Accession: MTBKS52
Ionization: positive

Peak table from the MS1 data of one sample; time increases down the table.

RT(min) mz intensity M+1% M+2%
17.89 130.009 1.2e1 - -
17.90 155.988 3.8e1 - -
17.90 174.957 2.7e1 - -
17.90 187.966 1.5e1 - -
17.92 169.980 5.0e1 - -
17.92 195.997 1.5e1 - -
17.93 112.963 4.6e1 - -
17.93 279.862 8.1e0 - -
17.94 138.995 2.1e1 - -
17.94 158.008 1.6e1 - -
17.94 512.836 3.7e1 - -
17.94 146.982 2.3e1 - -
17.94 109.024 2.2e1 - -
17.94 387.822 8.1e0 - -
17.95 184.987 3.5e1 - -
17.95 156.973 3.0e1 - -
17.95 247.872 1.8e1 - -
17.96 494.822 3.6e1 - -
17.96 525.723 1.6e1 - -
17.96 125.472 1.0e1 - -
17.97 275.898 5.3e1 - -
17.97 375.813 1.6e1 - -
17.97 199.997 1.5e1 - -
17.97 136.467 1.5e1 - -
17.98 406.796 2.7e1 - -
17.98 127.457 1.1e1 - -
17.98 172.957 1.0e1 - -
17.98 102.020 8.1e0 - -
17.99 263.877 4.1e1 - -
17.99 140.964 3.4e1 - -
17.99 138.964 9.3e0 - -
17.99 110.524 3.2e1 - -
17.99 277.883 1.4e1 - -
17.99 110.975 8.5e0 - -
18.00 145.939 3.7e1 - -
18.00 109.028 1.9e1 - -
18.01 149.961 3.9e1 - -
18.01 318.802 3.3e1 - -
18.01 176.982 1.1e1 - -
18.02 112.023 2.9e1 - -
18.02 597.651 1.9e1 - -
18.02 330.794 1.4e1 - -
18.02 510.723 8.1e0 - -
18.03 185.988 4.4e1 - -
18.03 169.984 3.5e1 - -
18.03 480.728 3.4e1 - -
18.04 299.908 2.5e1 - -
18.04 435.733 1.0e1 - -
18.05 126.966 2.1e1 - -
18.05 334.785 1.5e1 - -
18.05 153.969 1.1e1 - -
18.05 301.897 2.3e1 - -
18.05 238.378 2.1e1 - -
18.05 288.902 2.0e1 - -
18.06 406.801 1.7e1 - -
18.07 263.876 3.8e1 - -
18.08 512.829 2.0e1 - -
18.09 304.905 2.8e1 - -
18.09 183.990 2.5e1 - -
18.09 109.024 1.1e1 - -
18.10 112.963 3.7e1 - -
18.10 509.731 2.9e1 - -
18.10 248.877 1.6e1 - -
18.10 102.095 1.4e1 - -
18.11 217.869 1.4e1 - -
18.11 158.004 1.0e1 - -
18.12 115.973 3.4e1 - -
18.12 453.783 3.2e1 - -
18.13 263.872 3.7e1 - -
18.13 242.893 1.1e1 - -
18.15 112.965 2.8e1 - -
18.16 244.878 3.1e1 - -
18.17 149.963 2.1e1 - -
18.17 260.892 1.8e1 - -
18.17 265.877 8.1e0 - -
18.17 420.786 8.0e0 - -
18.18 276.903 2.2e1 - -
18.18 125.966 8.0e0 - -
18.19 509.720 2.6e1 - -
18.19 126.969 1.7e1 - -
18.20 100.511 1.6e1 - -
18.20 410.795 1.0e1 - -
18.20 202.014 9.1e0 - -
18.21 186.965 5.1e1 - -
18.22 118.945 1.0e1 - -
18.22 151.957 9.1e0 - -
18.23 156.009 1.9e1 - -
18.25 509.738 1.8e1 - -
18.25 131.936 1.1e1 - -
18.25 100.508 1.0e1 - -
18.27 118.948 1.6e1 - -
18.28 186.966 4.7e1 - -
18.28 112.962 1.7e1 - -
18.29 363.804 3.8e1 - -
18.29 201.015 2.9e1 - -
18.31 111.970 2.7e1 - -
18.31 185.994 2.2e1 - -
18.31 276.908 1.5e1 - -
18.31 101.969 9.1e0 - -
18.32 100.512 1.2e1 - -
18.32 143.966 4.6e1 - -
18.33 115.967 2.1e1 - -
18.33 145.931 2.1e1 - -
18.33 234.948 9.0e0 - -
18.35 111.976 3.7e1 - -
18.35 140.964 2.1e1 - -
18.35 304.894 1.3e1 - -
18.36 128.957 5.1e1 - -
18.37 195.917 8.1e0 - -
18.38 276.901 1.1e1 - -
18.38 235.879 1.0e1 - -
18.38 135.951 1.3e1 - -
18.39 512.816 8.1e0 - -
18.41 338.860 8.1e0 - -
18.43 118.944 3.0e1 - -
18.43 117.939 2.5e1 - -
18.43 146.942 1.2e1 - -
18.43 193.930 1.8e1 - -
18.43 107.954 8.3e0 - -
18.45 258.894 5.5e1 - -
18.45 143.967 4.5e1 - -
18.48 185.991 2.3e1 - -
18.50 102.094 1.7e1 - -
18.54 155.011 3.7e1 - -
18.54 117.938 2.1e1 - -
18.54 408.792 2.1e1 - -
18.56 111.973 1.2e1 - -
18.59 107.956 1.1e1 - -
18.59 156.974 1.0e1 - -
18.59 159.980 2.3e1 - -
18.59 100.936 1.4e1 - -
18.60 303.895 1.5e1 - -
18.60 115.972 1.1e1 - -
18.60 235.877 8.1e0 - -
18.62 186.967 2.5e1 - -
18.63 140.994 1.2e1 - -
18.64 143.964 3.7e1 - -
18.65 142.967 3.9e1 - -
18.65 246.870 2.5e1 - -
18.69 145.964 1.6e1 - -
18.69 287.901 9.8e0 - -
18.70 146.946 2.3e1 - -
18.70 408.800 1.3e1 - -
18.72 258.892 2.6e1 - -
18.72 100.937 1.9e1 - -
18.72 185.993 1.7e1 - -
18.73 139.968 3.3e1 - -
18.74 182.980 2.3e1 - -
18.74 146.940 1.6e1 - -
18.74 163.946 1.2e1 - -
18.75 118.948 5.0e1 12 -
18.75 135.951 3.1e1 - -
18.76 111.975 1.0e1 - -
18.77 144.967 1.1e1 - -
18.78 262.869 1.0e1 - -
18.79 158.967 5.3e1 - -
18.80 102.094 1.9e1 - -
18.81 182.987 2.1e1 - -
18.82 142.962 2.6e1 - -
18.82 128.954 2.6e1 - -
18.82 114.965 1.3e1 - -
18.85 143.967 3.1e1 - -
18.86 130.973 2.9e1 - -
18.87 118.947 5.9e1 - -
18.87 193.926 1.0e1 - -
18.87 186.959 1.6e1 - -
18.88 128.958 2.6e1 - -
18.88 102.098 2.2e1 - -
18.89 160.995 2.2e1 - -
18.90 158.968 4.8e1 - -
18.91 135.950 2.9e1 - -
18.92 220.043 9.1e0 - -
18.93 130.974 2.5e1 - -
18.94 246.873 2.2e1 - -
18.96 408.786 1.2e1 - -
18.97 158.965 4.6e1 - -
18.98 102.095 1.4e1 - -
19.00 107.953 1.8e1 - -
19.01 135.951 3.7e1 - -
19.01 117.939 2.8e1 - -
19.01 100.936 1.7e1 - -
19.02 186.960 1.9e1 - -
19.03 114.972 8.9e0 - -
19.04 155.011 1.9e1 - -
19.05 107.957 1.6e1 - -
19.06 143.966 3.0e1 - -
19.06 163.945 1.9e1 - -
19.07 185.990 1.7e1 - -
19.09 145.939 3.0e1 - -
19.09 117.941 3.3e1 - -
19.11 143.964 2.7e1 - -
19.11 408.806 1.2e1 - -
19.13 114.969 1.2e1 - -
19.15 145.935 2.9e1 - -
19.15 128.961 2.7e1 - -
19.16 182.980 1.4e1 - -
19.19 158.970 4.1e1 - -
19.19 130.973 1.6e1 - -
19.20 144.967 1.1e1 - -
19.20 142.964 2.2e1 - -
19.21 117.940 3.4e1 - -
19.21 128.957 2.1e1 - -
19.24 143.966 3.2e1 - -
19.24 163.942 1.3e1 - -
19.28 142.972 2.2e1 - -
19.28 139.968 1.8e1 - -
19.29 258.894 9.6e0 - -
19.31 186.966 2.1e1 - -
19.31 160.992 1.3e1 - -
19.32 408.811 8.1e0 - -
19.33 142.967 2.0e1 - -
19.35 102.091 1.6e1 - -
19.38 143.963 2.8e1 - -
19.39 107.956 1.5e1 - -
19.39 184.990 8.1e0 - -
19.42 145.932 2.3e1 - -
19.42 186.960 1.9e1 - -
19.48 114.970 9.2e0 - -
